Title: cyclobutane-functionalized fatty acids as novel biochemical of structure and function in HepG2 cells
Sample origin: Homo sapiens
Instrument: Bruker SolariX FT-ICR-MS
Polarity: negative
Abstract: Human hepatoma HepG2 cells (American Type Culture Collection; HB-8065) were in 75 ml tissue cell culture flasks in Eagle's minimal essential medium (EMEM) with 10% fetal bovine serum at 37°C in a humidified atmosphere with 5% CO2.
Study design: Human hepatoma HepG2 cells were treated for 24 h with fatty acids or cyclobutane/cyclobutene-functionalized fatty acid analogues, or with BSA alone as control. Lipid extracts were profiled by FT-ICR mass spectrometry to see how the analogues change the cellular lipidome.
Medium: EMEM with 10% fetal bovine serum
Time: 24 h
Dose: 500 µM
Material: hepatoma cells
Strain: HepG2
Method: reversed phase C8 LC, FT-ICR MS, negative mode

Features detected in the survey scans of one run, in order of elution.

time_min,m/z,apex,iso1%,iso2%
48.77,669.058,6.5e4,-,-
48.82,1454.944,1.3e5,-,-
48.83,749.564,1.0e5,-,-
48.83,751.514,9.9e4,-,-
48.91,778.530,1.2e5,-,-
48.91,858.600,9.2e4,-,-
48.91,830.558,8.8e4,-,-
49.01,982.104,8.7e4,-,-
49.05,669.085,8.8e4,-,-
49.20,870.522,1.2e5,-,-
49.28,804.557,1.2e5,-,-
49.31,749.564,1.1e5,-,-
49.40,1429.932,1.1e5,-,-
49.41,751.514,1.2e5,-,-
49.43,459.196,1.1e5,-,-
49.49,778.530,1.0e5,-,-
49.49,223.036,6.0e4,-,-
49.62,1429.933,1.2e5,-,-
49.65,742.522,1.4e5,-,-
49.80,223.036,4.9e4,-,-
49.82,870.523,1.1e5,-,-
49.82,860.503,7.8e4,-,-
49.88,1429.929,1.1e5,-,-
49.91,844.508,1.1e5,-,-
49.92,830.558,1.6e5,-,-
49.95,804.557,1.3e5,-,-
50.02,751.515,1.0e5,-,-
50.07,870.523,1.0e5,-,-
50.10,223.036,7.3e4,-,-
50.13,459.196,1.0e5,-,-
50.19,669.056,7.3e4,-,-
50.23,751.513,7.7e4,-,-
50.32,804.541,9.2e4,-,-
50.35,858.598,9.0e4,-,-
50.56,828.083,1.0e5,-,-
50.61,805.559,1.0e5,-,-
50.68,870.523,1.1e5,-,-
50.80,1401.914,1.4e5,-,-
50.85,790.541,1.0e5,-,-
50.88,716.506,8.5e4,-,-
50.97,808.577,1.2e5,-,-
51.01,1449.913,1.1e5,-,-
51.03,223.036,7.4e4,-,-
51.07,669.058,9.0e4,-,-
51.09,742.522,9.4e4,-,-
51.13,964.520,1.5e5,80,-
51.13,267.530,8.9e4,-,-
51.15,897.540,1.4e5,-,-
51.16,928.487,1.0e5,-,-
51.18,816.554,1.0e5,-,-
51.18,716.508,7.4e4,-,-
51.19,861.506,1.7e5,-,-
51.19,718.523,1.3e5,-,-
51.19,258.858,1.0e5,-,-
51.19,818.495,7.6e4,-,-
51.23,831.637,1.6e5,-,-
51.23,276.203,1.1e5,64,-
51.26,819.537,1.4e5,-,-
51.26,672.073,6.8e4,-,-
51.29,806.551,1.3e5,-,-
51.29,719.527,8.9e4,-,-
51.31,828.084,1.1e5,-,-
51.31,942.537,1.0e5,-,-
51.34,828.575,1.4e5,-,-
51.34,831.575,1.1e5,-,-
51.34,938.507,7.9e4,-,-
51.35,828.533,1.7e5,-,-
51.35,996.470,1.4e5,-,-
51.35,806.591,1.2e5,-,-
51.38,825.065,1.0e5,-,-
51.40,834.591,1.3e5,-,-
51.40,778.545,1.1e5,-,-
51.43,816.554,1.5e5,-,-
51.43,880.582,1.1e5,-,-
51.44,264.525,8.0e4,-,-
51.46,928.487,1.6e5,-,-
51.47,859.602,1.3e5,-,-
51.47,816.517,1.2e5,-,-
51.49,803.608,1.1e5,-,-
51.50,876.608,1.5e5,-,-
51.50,264.190,1.3e5,-,-
51.50,268.874,9.1e4,-,-
51.55,828.533,1.1e5,-,-
51.55,829.619,8.5e4,-,-
51.59,761.562,9.5e4,-,-
51.59,223.036,7.3e4,-,-
51.59,275.047,6.5e4,-,-
51.61,831.637,1.4e5,-,-
51.61,830.573,1.2e5,-,-
51.62,803.607,1.2e5,-,-
51.64,764.526,1.3e5,-,-
51.65,806.551,1.3e5,-,-
51.71,918.618,1.0e5,-,-
51.79,669.057,1.1e5,-,-
51.80,828.084,8.1e4,-,-
51.80,778.527,6.0e4,-,-
51.89,194.927,1.7e5,-,-
51.91,808.577,9.8e4,-,-
51.91,825.106,8.9e4,-,-
51.97,272.006,7.7e4,-,-
